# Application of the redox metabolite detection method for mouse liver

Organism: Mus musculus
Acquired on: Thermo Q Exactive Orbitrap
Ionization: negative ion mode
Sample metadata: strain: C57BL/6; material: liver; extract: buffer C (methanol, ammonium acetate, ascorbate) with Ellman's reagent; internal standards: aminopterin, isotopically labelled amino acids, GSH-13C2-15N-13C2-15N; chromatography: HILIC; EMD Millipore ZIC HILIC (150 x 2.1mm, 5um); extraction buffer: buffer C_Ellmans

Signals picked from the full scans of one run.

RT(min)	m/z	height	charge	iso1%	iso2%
2.93	159.103	2.6e4	-	-	-
2.93	213.143	2.5e4	-	-	-
2.93	96.970	2.4e4	-	-	-
2.96	178.051	4.0e4	-	-	-
2.96	199.134	2.4e4	-	-	-
2.98	306.964	6.3e4	-	-	-
2.98	116.934	5.7e4	-	-	-
2.98	179.003	5.1e4	-	-	-
2.98	188.093	4.8e4	-	-	-
2.98	190.054	4.5e4	-	-	-
2.98	470.949	3.9e4	-	-	-
2.98	206.950	2.9e4	-	-	-
2.98	242.176	2.5e4	-	-	-
3.01	144.030	7.5e4	-	-	-
3.01	121.983	7.3e4	-	-	-
3.01	123.056	4.6e4	-	-	-
3.01	123.009	4.3e4	-	-	-
3.01	296.617	4.1e4	2	42	-
3.01	116.080	3.1e4	-	-	-
3.03	224.978	2.7e5	-	-	-
3.03	178.984	1.4e5	-	-	-
3.03	114.936	1.3e5	-	-	-
3.03	284.956	7.9e4	-	-	-
3.03	469.957	6.7e4	-	-	-
3.03	201.113	3.8e4	-	-	-
3.03	222.971	3.8e4	-	-	-
3.03	94.993	2.8e4	-	-	-
3.03	123.999	2.7e4	-	-	-
3.03	490.411	2.7e4	-	-	-
3.06	122.003	2.4e5	-	-	-
3.06	105.936	8.6e4	-	-	-
3.06	130.931	8.4e4	-	-	-
3.06	219.969	6.0e4	-	-	-
3.06	396.948	4.5e4	-	-	-
3.06	159.103	3.8e4	-	-	-
3.06	107.050	3.7e4	-	-	-
3.06	178.979	3.6e4	-	-	-
3.06	170.991	3.4e4	-	-	-
3.06	125.900	3.3e4	-	-	-
3.06	173.082	3.2e4	-	-	-
3.06	131.035	3.1e4	-	-	-
3.06	262.153	2.8e4	-	-	-
3.06	194.007	2.7e4	-	-	-
3.06	247.170	2.6e4	-	-	-
3.06	125.097	2.6e4	-	-	-
3.06	191.108	2.5e4	-	-	-
3.08	324.949	4.0e4	-	-	-
3.08	468.953	3.3e5	-	-	-
3.08	179.992	9.8e4	-	-	-
3.08	218.985	5.7e4	-	-	-
3.08	154.943	5.3e4	-	-	-
3.08	107.934	4.7e4	-	-	-
3.08	132.929	4.3e4	-	-	-
3.08	490.881	4.2e4	-	-	-
3.08	428.112	3.3e4	-	-	-
3.08	96.985	3.3e4	-	-	-
3.08	211.134	3.1e4	-	-	-
3.08	290.979	2.7e4	-	-	-
3.08	223.134	2.6e4	-	-	-
3.11	195.004	2.5e5	-	-	-
3.11	381.970	9.4e4	1	20	-
3.11	262.974	6.8e4	-	-	-
3.11	100.040	4.7e4	-	-	-
3.11	198.990	4.1e4	-	-	-
3.11	311.915	3.6e4	-	-	-
3.11	199.982	3.1e4	-	-	-
3.11	96.009	3.0e4	-	-	-
3.11	112.040	2.9e4	-	-	-
3.11	233.191	2.4e4	-	-	-
3.13	124.994	1.2e5	-	-	-
3.13	148.023	6.5e4	-	-	-
3.13	149.991	3.8e4	-	-	-
3.13	183.103	3.6e4	-	-	-
3.13	196.011	3.0e4	-	-	-
3.13	207.139	2.9e4	-	-	-
3.13	508.946	2.6e4	-	-	-
3.13	173.018	2.5e4	-	-	-
3.16	165.997	1.1e5	-	-	-
3.16	461.908	9.1e4	-	-	-
3.16	181.991	8.7e4	-	-	-
3.16	449.970	7.2e4	-	-	-
3.16	188.939	4.7e4	-	-	-
3.16	122.033	4.4e4	-	-	-
3.16	198.954	4.2e4	-	-	-
3.16	462.901	3.4e4	-	-	-
3.16	294.135	2.4e4	-	-	-
3.18	260.923	9.6e4	-	-	-
3.18	170.001	5.2e4	-	-	-
3.18	224.986	5.0e4	-	-	-
3.18	283.256	3.5e4	-	-	-
3.18	331.000	3.3e4	-	-	-
3.18	125.024	2.6e4	-	-	-
3.20	480.891	6.1e4	-	-	-
3.21	448.966	2.8e5	-	-	-
3.21	274.984	1.9e5	-	-	-
3.21	151.963	1.5e5	-	-	-
3.21	117.056	1.5e5	-	-	-
3.21	120.009	1.3e5	-	-	-
3.21	367.971	7.5e4	1	22	-
3.21	146.025	4.9e4	-	-	-
